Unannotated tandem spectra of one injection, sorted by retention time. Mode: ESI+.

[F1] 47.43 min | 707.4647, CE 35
521.506; 22
573.362; 40
577.552; 21
594.911; 40
595.535; 999
613.566; 67

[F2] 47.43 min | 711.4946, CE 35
257.325; 32
342.023; 37
399.342; 34
416.219; 21
473.153; 21
497.665; 30
499.760; 42
527.464; 20
563.499; 25
597.555; 27
599.396; 999
693.637; 143

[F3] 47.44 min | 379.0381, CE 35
310.043; 416
310.958; 999

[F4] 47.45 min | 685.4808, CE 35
207.105; 459
215.127; 80
229.233; 336
319.344; 192
341.073; 62
376.418; 198
391.457; 231
425.461; 999
428.851; 129
457.471; 61
487.261; 160
489.433; 470
516.120; 396
537.497; 168
539.537; 103
559.323; 330
573.018; 222
587.407; 288
599.649; 260
610.467; 406
613.035; 250
625.700; 248
627.679; 481
641.565; 406
643.798; 390
655.390; 405
666.086; 229
667.211; 221
669.057; 141

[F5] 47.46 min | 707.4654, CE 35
485.397; 24
521.390; 42
573.431; 34
577.493; 31
595.531; 999
613.566; 50
689.602; 34

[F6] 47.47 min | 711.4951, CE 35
449.412; 48
455.302; 33
493.858; 36
581.353; 63
584.240; 21
599.394; 999
613.461; 30
693.527; 81

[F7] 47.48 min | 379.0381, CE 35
310.006; 335
310.960; 999

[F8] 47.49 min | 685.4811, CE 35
335.129; 271
401.355; 72
417.216; 141
425.497; 77
426.208; 59
446.285; 46
447.093; 130
526.873; 206
559.163; 436
560.507; 163
568.377; 310
573.242; 834
579.492; 79
587.416; 415
594.517; 312
599.708; 96
605.865; 148
625.673; 163
627.676; 859
628.468; 349
658.211; 193
667.290; 999

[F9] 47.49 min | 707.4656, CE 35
429.356; 29
521.303; 25
573.479; 26
595.435; 999
596.039; 24
609.590; 21
613.639; 59
689.515; 22

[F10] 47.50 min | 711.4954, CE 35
453.494; 21
499.525; 33
541.359; 109
577.515; 37
581.812; 31
584.571; 51
599.527; 999
613.709; 40
680.612; 41
693.611; 43
694.269; 29

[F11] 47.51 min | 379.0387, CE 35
309.980; 327
310.978; 999

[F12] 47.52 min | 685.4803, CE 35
251.272; 239
373.162; 131
402.811; 391
410.365; 304
433.285; 213
443.256; 415
465.536; 269
527.250; 370
555.087; 109
568.413; 660
573.305; 999
579.322; 283
587.440; 650
590.966; 500
598.598; 283
599.669; 153
605.734; 380
609.162; 281
626.183; 440
643.280; 820
646.082; 282
649.091; 250
653.988; 615
657.755; 163
666.547; 141
667.219; 282

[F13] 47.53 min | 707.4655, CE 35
595.446; 999
613.521; 68
666.374; 26
675.285; 24

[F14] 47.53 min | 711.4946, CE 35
219.260; 23
482.442; 28
490.002; 24
581.225; 32
581.888; 23
599.490; 999
613.631; 70
692.844; 55

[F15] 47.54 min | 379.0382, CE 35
310.004; 320
311.005; 999

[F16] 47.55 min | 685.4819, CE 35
282.289; 314
314.242; 107
317.250; 999
398.388; 370
402.374; 341
403.237; 81
426.401; 348
428.980; 162
442.439; 61
447.268; 236
450.784; 126
467.434; 108
473.487; 142
509.464; 126
516.168; 304
527.512; 142
538.250; 163
549.296; 328
560.519; 264
565.608; 174
572.688; 301
573.513; 845
580.517; 582
582.730; 213
599.450; 126
621.319; 242
624.149; 302
625.302; 842
627.611; 550
654.790; 442
658.258; 389
666.919; 231

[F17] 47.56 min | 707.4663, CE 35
595.501; 999
613.413; 47
689.339; 25

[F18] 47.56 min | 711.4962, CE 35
305.290; 34
322.775; 36
331.256; 43
445.144; 74
472.203; 45
473.185; 24
499.492; 57
510.310; 44
541.121; 23
542.958; 65
545.985; 49
587.736; 37
597.183; 49
598.727; 100
599.508; 999
613.481; 196
631.453; 26
665.052; 30
693.219; 24

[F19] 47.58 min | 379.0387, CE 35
310.006; 309
311.014; 999

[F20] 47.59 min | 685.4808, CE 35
284.053; 114
304.278; 40
317.324; 472
373.289; 40
418.488; 104
420.070; 76
425.369; 296
426.054; 231
476.358; 133
523.127; 227
524.468; 145
573.613; 999
587.313; 230
599.436; 121
609.694; 208
621.608; 59
626.583; 101
627.244; 84
642.535; 223
643.179; 280
648.909; 79
653.485; 182
667.019; 162
668.740; 140

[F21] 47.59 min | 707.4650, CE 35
423.470; 26
441.733; 20
577.523; 34
595.490; 999
609.644; 23
613.554; 82
689.644; 22

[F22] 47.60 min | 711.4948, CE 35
581.396; 34
599.492; 999
613.354; 23
693.645; 43

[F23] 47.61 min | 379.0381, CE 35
310.059; 378
310.955; 999

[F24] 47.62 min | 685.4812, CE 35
214.270; 131
227.195; 73
261.138; 80
269.153; 87
357.667; 103
414.004; 187
430.051; 109
461.239; 103
473.737; 45
475.438; 29
539.250; 133
573.520; 999
581.366; 82
587.205; 340
599.676; 119
621.318; 75
624.046; 184
625.647; 239
627.240; 108
627.868; 280
629.357; 63
653.402; 140
656.624; 117
657.448; 63
667.366; 213
668.570; 107

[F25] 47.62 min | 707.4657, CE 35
521.204; 27
559.482; 22
573.345; 29
577.435; 46
595.483; 999
613.514; 70
689.437; 27

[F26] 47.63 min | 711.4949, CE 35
208.979; 32
468.569; 20
469.382; 31
503.769; 32
531.421; 40
581.073; 23
583.994; 36
599.435; 999
606.702; 29
613.627; 29
637.878; 58
689.319; 46
693.580; 85

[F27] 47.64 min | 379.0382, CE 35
309.974; 285
310.962; 999

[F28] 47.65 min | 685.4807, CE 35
298.174; 234
332.172; 117
332.888; 60
414.186; 119
425.175; 56
444.098; 153
472.267; 78
473.195; 85
499.848; 131
501.237; 211
513.517; 34
524.230; 361
573.281; 890
581.311; 190
587.312; 198
588.076; 128
605.901; 328
609.487; 271
625.505; 90
627.171; 118
657.255; 172
667.277; 999
668.011; 48

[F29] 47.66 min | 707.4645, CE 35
451.268; 26
521.629; 20
573.450; 50
595.406; 999
609.479; 27
613.591; 77
688.863; 32

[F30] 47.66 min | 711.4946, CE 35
430.988; 62
437.379; 36
455.185; 62
461.315; 78
499.229; 52
513.017; 58
543.633; 69
597.751; 24
598.469; 133
599.451; 999
600.166; 29
654.813; 28
688.519; 134
691.964; 38
693.493; 51

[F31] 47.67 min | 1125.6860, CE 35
864.544; 25
995.649; 52
996.674; 71
1038.700; 20
1039.767; 41
1066.087; 160
1066.813; 907
1067.657; 999
1096.619; 27
1097.662; 52
1106.661; 183
1107.744; 283

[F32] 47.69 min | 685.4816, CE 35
228.217; 40
243.307; 333
261.274; 136
279.147; 62
349.155; 170
371.053; 62
373.115; 57
381.451; 108
382.360; 187
425.459; 282
428.843; 107
444.352; 215
455.213; 208
463.335; 124
467.494; 125
473.501; 227
528.171; 229
573.471; 999
587.445; 740
599.460; 469
606.004; 189
625.384; 132
627.388; 163
628.662; 375
640.683; 244
642.494; 84
655.864; 475
666.738; 63
667.642; 125
668.719; 119
670.169; 57

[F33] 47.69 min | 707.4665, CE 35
357.304; 21
455.151; 24
503.392; 25
521.564; 52
573.554; 34
595.447; 999
613.482; 43

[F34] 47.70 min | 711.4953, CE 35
599.449; 999
692.692; 36
693.543; 55

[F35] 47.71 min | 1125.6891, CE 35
864.514; 23
995.615; 64
996.587; 72
1038.740; 38
1039.629; 39
1066.641; 999
1067.622; 932
1096.595; 30
1097.746; 35
1106.609; 213
1107.724; 246

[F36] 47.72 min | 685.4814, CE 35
261.078; 83
299.210; 188
317.345; 249
326.094; 207
331.047; 37
337.328; 233
355.235; 149
358.424; 153
390.720; 452
407.061; 103
473.392; 171
479.305; 90
493.373; 270
513.414; 107
560.340; 107
572.054; 114
573.447; 999
587.592; 250
609.066; 246
621.191; 45
625.267; 338
626.448; 886
653.369; 33
667.366; 725
671.588; 279

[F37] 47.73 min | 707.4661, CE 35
521.454; 28
559.672; 25
573.487; 29
577.542; 29
595.434; 999
613.424; 41

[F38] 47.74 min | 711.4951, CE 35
206.848; 33
473.407; 57
525.632; 20
557.434; 33
563.633; 28
572.622; 22
581.414; 40
594.305; 36
598.779; 170
599.487; 999
600.097; 31
613.613; 102
619.279; 49
658.409; 21
692.834; 67

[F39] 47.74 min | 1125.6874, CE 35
865.434; 20
995.593; 65
996.735; 62
1038.720; 32
1039.717; 35
1066.623; 957
1067.653; 999
1096.707; 26
1097.638; 44
1106.087; 25
1106.696; 198
1107.684; 242

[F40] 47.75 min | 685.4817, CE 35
243.270; 200
249.184; 30
313.157; 45
403.467; 43
425.466; 204
435.469; 57
447.067; 92
472.346; 185
490.582; 77
499.286; 185
526.263; 47
534.548; 27
573.568; 999
587.545; 352
601.991; 156
625.670; 67
626.503; 362
627.481; 70
628.701; 44
642.247; 34
653.376; 303
656.500; 101
658.480; 92
666.675; 103
667.738; 84

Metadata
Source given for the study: Brassica oleracea var. capitata
MS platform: LTQ-FT (Thermo Fisher Scientific)
Sample: organism: Brassica oleracea var. capitata; tissue: leaf; cultivar: Hatukoi
Data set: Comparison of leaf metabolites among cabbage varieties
